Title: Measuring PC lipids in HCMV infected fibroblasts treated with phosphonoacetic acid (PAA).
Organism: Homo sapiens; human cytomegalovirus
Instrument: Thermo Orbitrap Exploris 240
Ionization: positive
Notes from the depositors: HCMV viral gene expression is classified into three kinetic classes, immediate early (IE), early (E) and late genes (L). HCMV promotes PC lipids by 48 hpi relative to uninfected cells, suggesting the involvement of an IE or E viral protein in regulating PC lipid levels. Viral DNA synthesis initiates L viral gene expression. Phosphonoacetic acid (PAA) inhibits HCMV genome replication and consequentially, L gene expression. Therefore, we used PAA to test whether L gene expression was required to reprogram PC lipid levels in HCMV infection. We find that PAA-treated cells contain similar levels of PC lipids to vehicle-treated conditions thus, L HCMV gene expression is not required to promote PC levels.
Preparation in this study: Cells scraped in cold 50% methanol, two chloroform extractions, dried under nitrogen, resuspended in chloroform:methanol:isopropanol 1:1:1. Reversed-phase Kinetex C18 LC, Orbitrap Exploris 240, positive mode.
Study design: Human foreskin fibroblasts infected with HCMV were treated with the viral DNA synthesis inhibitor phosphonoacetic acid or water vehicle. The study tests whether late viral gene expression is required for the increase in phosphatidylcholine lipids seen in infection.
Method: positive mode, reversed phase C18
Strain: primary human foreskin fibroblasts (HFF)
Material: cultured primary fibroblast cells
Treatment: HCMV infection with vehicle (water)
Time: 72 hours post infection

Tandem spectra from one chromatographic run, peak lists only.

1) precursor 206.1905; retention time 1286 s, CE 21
strong (>30%): 206.1903
medium (5-30%): 125.1074
weak (<5%): 138.9982 80.0050 56.0291 48.9122

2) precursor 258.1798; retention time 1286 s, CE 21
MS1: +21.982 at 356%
strong (>30%): 258.1789
medium (5-30%): 196.0055
weak (<5%): 228.0636 144.0427 76.9480

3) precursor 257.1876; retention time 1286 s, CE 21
strong (>30%): 257.1874
weak (<5%): 221.9308 195.0128 181.0995 162.1556 160.8525 130.9818 78.9512

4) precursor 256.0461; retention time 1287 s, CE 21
strong (>30%): 256.0459 194.0092
medium (5-30%): 125.1072

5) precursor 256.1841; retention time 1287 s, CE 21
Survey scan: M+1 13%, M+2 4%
strong (>30%): 256.1841
weak (<5%): 194.0092 125.1074

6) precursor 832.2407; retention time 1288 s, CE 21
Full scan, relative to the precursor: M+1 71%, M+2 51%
strong (>30%): 832.2388 355.0699 203.0849
medium (5-30%): 415.0370 374.1990 308.2578 299.0619 281.0513 239.0956 221.0837

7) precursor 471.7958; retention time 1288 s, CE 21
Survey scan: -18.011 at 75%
strong (>30%): 469.3757 413.2659 296.3702 103.8476 102.1275 90.9357 85.0888 80.9481 77.0034 62.9661

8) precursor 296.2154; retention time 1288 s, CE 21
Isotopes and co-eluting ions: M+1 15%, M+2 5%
strong (>30%): 296.2154 207.1855
medium (5-30%): 125.1073
weak (<5%): 90.9768

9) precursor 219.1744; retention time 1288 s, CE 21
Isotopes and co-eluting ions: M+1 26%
strong (>30%): 219.1743
weak (<5%): 143.9802 79.9259

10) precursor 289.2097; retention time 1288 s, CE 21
strong (>30%): 88.1120
medium (5-30%): 238.6805 174.7553 139.5340 125.5158 120.5822 86.1241 67.3645 59.1238

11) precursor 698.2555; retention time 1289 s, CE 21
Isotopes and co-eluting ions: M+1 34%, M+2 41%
strong (>30%): 698.2545 295.1034
medium (5-30%): 543.3116 239.0946 225.0431 221.0852 213.8212 175.0435 102.1278 74.0964

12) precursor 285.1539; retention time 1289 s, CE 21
strong (>30%): 285.1538 243.1072 201.0598 159.0131 116.9660
medium (5-30%): 241.0914 199.0451 155.1592 118.8887 82.9906

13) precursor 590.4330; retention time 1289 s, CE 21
strong (>30%): 102.1276
medium (5-30%): 590.4286 330.8451 83.9041

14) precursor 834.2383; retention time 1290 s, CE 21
strong (>30%): 834.2410
medium (5-30%): 644.3990 357.0678 356.0717 355.0704 299.0609 274.9199 178.9549 172.1697 115.8411

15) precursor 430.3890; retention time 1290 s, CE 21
strong (>30%): 158.9641
medium (5-30%): 292.8367 138.8605 98.9846 84.9431 64.9775 64.9290 60.0808 55.0522

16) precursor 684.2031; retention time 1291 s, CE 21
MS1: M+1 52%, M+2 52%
strong (>30%): 684.2031 429.0891
medium (5-30%): 359.0289 355.0694 341.0182 327.3489 281.0501 239.0948 221.0848 149.0447

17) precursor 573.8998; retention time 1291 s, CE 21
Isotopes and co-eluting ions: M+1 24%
strong (>30%): 568.0607 336.9510 274.9352 206.0989

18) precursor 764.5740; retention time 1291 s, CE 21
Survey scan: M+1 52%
strong (>30%): 102.1276
medium (5-30%): 696.3575 465.6906 396.7104 396.4507 151.1283 104.1348 103.1313

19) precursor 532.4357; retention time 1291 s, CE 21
strong (>30%): 142.1227
medium (5-30%): 318.5382 202.9038 160.3692 132.0540 121.3748 114.6936

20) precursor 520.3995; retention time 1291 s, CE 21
strong (>30%): 357.9619 356.6517 203.8506 181.8768 84.8844 80.9479

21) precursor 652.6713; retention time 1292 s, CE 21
strong (>30%): 88.1121
medium (5-30%): 616.5703 546.7946 475.9961 464.4117 248.9650 221.0385 158.9639

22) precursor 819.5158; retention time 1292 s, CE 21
strong (>30%): 760.9064 731.0548 717.2336 615.9383 543.5952 540.2526 419.2545 319.7715 170.1816 156.1750

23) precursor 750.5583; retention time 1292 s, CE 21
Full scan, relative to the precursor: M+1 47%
strong (>30%): 750.5581 88.1120

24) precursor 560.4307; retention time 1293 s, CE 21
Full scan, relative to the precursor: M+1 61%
strong (>30%): 514.0942 431.0734 170.1540 114.9157 95.9245

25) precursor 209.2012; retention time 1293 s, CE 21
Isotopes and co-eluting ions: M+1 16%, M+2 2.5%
strong (>30%): 209.2010
weak (<5%): 167.0336 149.0232

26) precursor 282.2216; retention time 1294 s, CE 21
strong (>30%): 282.2219
weak (<5%): 230.1934 59.9313

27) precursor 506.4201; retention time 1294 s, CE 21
strong (>30%): 361.7360 332.0822 124.0502 103.9207 102.1280 101.1284 96.9485

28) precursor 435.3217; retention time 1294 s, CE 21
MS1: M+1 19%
strong (>30%): 435.3245
medium (5-30%): 421.7947 244.8727 231.0739 142.9929 124.1227

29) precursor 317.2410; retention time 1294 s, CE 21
strong (>30%): 102.1277
medium (5-30%): 110.3454 79.0303 62.8371 59.6954

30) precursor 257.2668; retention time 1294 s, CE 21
strong (>30%): 257.2668
weak (<5%): 251.8644 241.7897 226.1758 195.0122 156.0015

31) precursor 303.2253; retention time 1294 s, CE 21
strong (>30%): 102.1277
medium (5-30%): 202.0065 93.9571 88.1121

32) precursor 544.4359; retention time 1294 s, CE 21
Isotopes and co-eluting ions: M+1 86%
strong (>30%): 452.8883 275.2330 257.2876 224.0200 167.9939 116.0801 103.9210 71.9478

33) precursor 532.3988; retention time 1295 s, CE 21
strong (>30%): 422.4773 271.1161 244.9844 142.1226
medium (5-30%): 77.9377

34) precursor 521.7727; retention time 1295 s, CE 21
strong (>30%): 521.7733 330.8441
medium (5-30%): 436.1592 102.1278

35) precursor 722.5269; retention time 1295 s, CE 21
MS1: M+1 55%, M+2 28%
strong (>30%): 722.5266 663.4532 607.3900
medium (5-30%): 551.3275 495.2650
weak (<5%): 391.9391 326.2175 278.1406 213.8153 79.9461

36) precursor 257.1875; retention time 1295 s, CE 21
strong (>30%): 257.1875
weak (<5%): 202.0900 195.0127 171.8533 105.0342

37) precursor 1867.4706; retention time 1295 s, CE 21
strong (>30%): 1234.9869 458.2587 265.6586 190.6920 178.2436 170.2433 154.1554

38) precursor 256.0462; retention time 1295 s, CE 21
strong (>30%): 256.0460 194.0093
medium (5-30%): 157.0794 125.1072

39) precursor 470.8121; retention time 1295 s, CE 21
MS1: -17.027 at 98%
strong (>30%): 453.7859 426.7962 413.2668 363.7894 333.1780 95.0609

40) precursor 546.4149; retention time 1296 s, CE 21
strong (>30%): 438.3877 263.8014 156.1385 70.9081 70.0987 64.9775

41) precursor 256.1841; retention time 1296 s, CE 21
strong (>30%): 256.1840
weak (<5%): 194.0092 125.1072

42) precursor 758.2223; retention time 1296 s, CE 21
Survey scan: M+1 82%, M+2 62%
strong (>30%): 758.2214
medium (5-30%): 503.1080 429.0887 415.0363 359.0291 355.0706 341.0191 299.0616 281.0507 149.0450

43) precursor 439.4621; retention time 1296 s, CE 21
strong (>30%): 432.8538 408.8553 364.6618 211.9805 148.8289 145.1502

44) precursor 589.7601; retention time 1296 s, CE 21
strong (>30%): 589.7585 330.8443 102.1277
medium (5-30%): 499.0908 421.0429 374.8460 227.7631 185.0884

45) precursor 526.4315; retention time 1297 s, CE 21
strong (>30%): 526.4355 327.2017 209.1180 133.0859 89.0598
medium (5-30%): 328.0596 288.6874 189.8868 110.0882 93.9019

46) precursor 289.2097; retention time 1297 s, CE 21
strong (>30%): 88.1122
medium (5-30%): 284.7509 136.1589

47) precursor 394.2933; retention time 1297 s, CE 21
strong (>30%): 209.1173 150.0268 71.0856

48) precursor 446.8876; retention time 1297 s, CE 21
strong (>30%): 203.0852 176.1269 174.9378 139.8445 55.0263
medium (5-30%): 305.1985 162.8226

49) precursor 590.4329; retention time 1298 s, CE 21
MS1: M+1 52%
strong (>30%): 330.8449 102.1277
medium (5-30%): 590.4257 350.3195 280.2645 268.9404

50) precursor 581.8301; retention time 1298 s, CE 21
strong (>30%): 314.5037 279.4003 152.2849 145.2985 133.2568 108.8133 105.2111 97.8391 70.6038 67.7602

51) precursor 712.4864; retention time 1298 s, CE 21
strong (>30%): 712.4838 88.1122
medium (5-30%): 422.2802 187.9520 165.9749 78.0821

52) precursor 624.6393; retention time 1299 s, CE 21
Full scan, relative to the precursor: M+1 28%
strong (>30%): 513.2559 88.1121
medium (5-30%): 566.5717 540.5375 510.3583 456.9327 455.3060 274.2981

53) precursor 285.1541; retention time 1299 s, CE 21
strong (>30%): 285.1538 243.1071 241.0913 201.0602 159.0133 116.9661
medium (5-30%): 213.7834 116.9950 54.9317 51.0356

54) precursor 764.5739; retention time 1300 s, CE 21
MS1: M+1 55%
strong (>30%): 764.5736 102.1276

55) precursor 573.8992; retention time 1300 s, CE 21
strong (>30%): 518.5165 473.0543 319.2053 282.0153 252.0596 70.9898

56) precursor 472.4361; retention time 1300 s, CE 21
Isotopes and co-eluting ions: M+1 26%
strong (>30%): 324.2249 322.7242 180.8723 142.0592 102.1277 64.0009 57.9280

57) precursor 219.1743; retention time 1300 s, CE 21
strong (>30%): 219.1742
weak (<5%): 214.0639 176.8379 82.9492 56.0168

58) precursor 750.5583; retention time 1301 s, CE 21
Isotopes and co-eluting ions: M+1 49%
strong (>30%): 750.5583 88.1120

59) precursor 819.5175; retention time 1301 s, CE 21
strong (>30%): 616.4969 576.5360 569.2336 237.2986 158.9641 156.1749 156.1382

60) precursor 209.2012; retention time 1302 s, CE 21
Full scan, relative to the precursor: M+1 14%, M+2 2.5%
strong (>30%): 209.2010
weak (<5%): 149.0232

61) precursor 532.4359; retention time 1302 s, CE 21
strong (>30%): 142.1222
medium (5-30%): 399.6917 346.8229 309.0558 270.8696 241.0275 100.9518 73.0225 57.0084

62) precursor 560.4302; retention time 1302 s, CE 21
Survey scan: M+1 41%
strong (>30%): 334.8977 319.3082 318.0987 225.1815 170.1543 69.9984 59.8969

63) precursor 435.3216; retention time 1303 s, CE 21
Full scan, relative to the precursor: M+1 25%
strong (>30%): 435.3248 335.7599 293.8389 247.1793 178.9851 178.9734 104.8732 64.9775

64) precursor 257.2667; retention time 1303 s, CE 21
strong (>30%): 257.2669
weak (<5%): 196.0058 195.0128 194.0090 191.1799 172.1378

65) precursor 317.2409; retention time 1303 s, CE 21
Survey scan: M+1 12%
strong (>30%): 102.1277
medium (5-30%): 297.3971 297.2322 142.1904 121.7286 88.4368 78.2388 73.7066

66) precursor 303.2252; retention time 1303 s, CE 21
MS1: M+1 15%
strong (>30%): 102.1276
medium (5-30%): 136.1756 88.1120

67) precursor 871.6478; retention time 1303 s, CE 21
strong (>30%): 209.2010
medium (5-30%): 558.6173 368.4400 341.2274 322.6962 299.8259 209.8896 154.2003

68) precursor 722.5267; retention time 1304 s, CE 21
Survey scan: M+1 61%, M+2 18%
strong (>30%): 722.5268
medium (5-30%): 663.4535 607.3904 551.3276 495.2659
weak (<5%): 512.4202 381.4585 325.2640 310.1883 162.0323

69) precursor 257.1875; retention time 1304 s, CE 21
strong (>30%): 257.1874
weak (<5%): 196.0050 195.0124 162.9088 157.8981 130.9820

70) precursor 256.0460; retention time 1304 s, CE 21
strong (>30%): 256.0461 194.0093
medium (5-30%): 125.1074

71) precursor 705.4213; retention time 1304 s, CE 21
strong (>30%): 567.5581 437.3911 322.8962 309.1116

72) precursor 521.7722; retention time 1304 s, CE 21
strong (>30%): 521.7720 330.8442
medium (5-30%): 390.8546 361.9980 358.0435 209.2048 163.1679 100.8567 71.0646

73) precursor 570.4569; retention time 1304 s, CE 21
strong (>30%): 570.4553 89.0598
medium (5-30%): 390.1556 378.7799 371.2283 133.0862 104.0419 80.8989 79.9711 77.0126

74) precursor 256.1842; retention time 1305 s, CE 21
strong (>30%): 256.1840
weak (<5%): 194.0093 125.1073

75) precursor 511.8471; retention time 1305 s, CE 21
strong (>30%): 469.7991 406.7918 374.2191 331.8680 327.2006 316.7983 135.9704 133.0861 89.0598 65.9362

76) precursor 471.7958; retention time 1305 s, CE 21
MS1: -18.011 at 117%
strong (>30%): 438.7991 364.7924 361.4273 329.9678 264.7679 171.1025 81.0872

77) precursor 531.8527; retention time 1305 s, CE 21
strong (>30%): 142.1226
medium (5-30%): 489.8264 461.9642 428.3458 363.9889 306.3761 187.0639 69.0749

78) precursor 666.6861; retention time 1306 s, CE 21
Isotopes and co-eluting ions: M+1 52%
strong (>30%): 102.1277
medium (5-30%): 666.6878 565.5667 503.1211 415.3383 389.7121 226.9241 195.7645 158.0034 155.1136

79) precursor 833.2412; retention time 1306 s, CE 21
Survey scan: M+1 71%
strong (>30%): 618.4393 357.0667 355.0703 210.9449 172.2045 172.1699 170.1897 93.9240

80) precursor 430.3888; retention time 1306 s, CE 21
strong (>30%): 158.9641
medium (5-30%): 360.0270 269.1967 233.1768 223.1635 197.9181 122.9767 98.9842 64.9775 60.0809

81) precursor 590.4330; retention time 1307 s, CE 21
strong (>30%): 102.1276
medium (5-30%): 590.4285 413.6619 379.0948 345.1319 341.6501 330.8466 148.8660 68.8835 62.9782

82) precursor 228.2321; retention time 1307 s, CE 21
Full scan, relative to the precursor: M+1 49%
strong (>30%): 228.2323
medium (5-30%): 168.1748
weak (<5%): 177.2265 67.0941 55.9828

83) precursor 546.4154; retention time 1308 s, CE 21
strong (>30%): 306.2452 217.8430 156.1385 68.0134 67.9039 61.0626

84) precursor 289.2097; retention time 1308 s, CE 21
strong (>30%): 88.1121
medium (5-30%): 285.8436 150.8143 136.9097 64.0541

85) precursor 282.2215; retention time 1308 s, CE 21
strong (>30%): 282.2217
medium (5-30%): 150.0092 139.1107 90.9766 75.9517
weak (<5%): 238.8731 219.2651 161.8559 142.0438

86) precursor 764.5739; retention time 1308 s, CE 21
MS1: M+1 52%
strong (>30%): 764.5742 102.1277

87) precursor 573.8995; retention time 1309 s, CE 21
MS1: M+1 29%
strong (>30%): 475.6559 438.3706 158.9648 139.0602 105.0699 86.9600

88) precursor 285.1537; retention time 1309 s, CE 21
strong (>30%): 285.1541 243.1068 201.0601 159.0132 116.9661
medium (5-30%): 241.0914 59.9657

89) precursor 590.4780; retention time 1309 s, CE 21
strong (>30%): 330.8431 102.1275
medium (5-30%): 548.3097 380.7964 243.0538 185.9682 97.9082

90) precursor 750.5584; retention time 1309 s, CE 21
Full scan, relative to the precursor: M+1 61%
strong (>30%): 750.5582 88.1120

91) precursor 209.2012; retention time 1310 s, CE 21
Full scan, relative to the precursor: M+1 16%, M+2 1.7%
strong (>30%): 209.2010
weak (<5%): 149.0232

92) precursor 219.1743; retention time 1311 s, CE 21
strong (>30%): 219.1742
weak (<5%): 164.0551 117.9158

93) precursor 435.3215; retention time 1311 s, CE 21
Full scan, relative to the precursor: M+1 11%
strong (>30%): 435.3243 372.7626 319.1197 164.1215

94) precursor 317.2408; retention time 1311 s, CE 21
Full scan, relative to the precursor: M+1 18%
strong (>30%): 102.1276
medium (5-30%): 213.0096 194.1544 99.9650

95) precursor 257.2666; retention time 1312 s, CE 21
strong (>30%): 257.2669
weak (<5%): 225.0237 196.0054 195.0126 127.0674

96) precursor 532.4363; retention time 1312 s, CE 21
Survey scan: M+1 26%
strong (>30%): 142.1228 100.8730 97.0656
medium (5-30%): 340.7694

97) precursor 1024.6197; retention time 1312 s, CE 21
strong (>30%): 1024.6221
medium (5-30%): 874.7176 225.1274 133.0860
weak (<5%): 340.1510 329.9468

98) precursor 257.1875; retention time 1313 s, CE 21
strong (>30%): 257.1875
weak (<5%): 196.0053 195.0132 194.0099 175.7992 136.9606 95.9815 81.9071

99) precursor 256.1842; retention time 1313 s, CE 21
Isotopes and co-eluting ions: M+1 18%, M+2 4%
strong (>30%): 256.1840
weak (<5%): 194.0093 125.1073

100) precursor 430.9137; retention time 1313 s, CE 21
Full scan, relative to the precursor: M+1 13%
strong (>30%): 158.9640
medium (5-30%): 430.9148 311.2946 64.9774 60.0808
weak (<5%): 272.1679 110.9113 91.9257 86.0603 74.0400
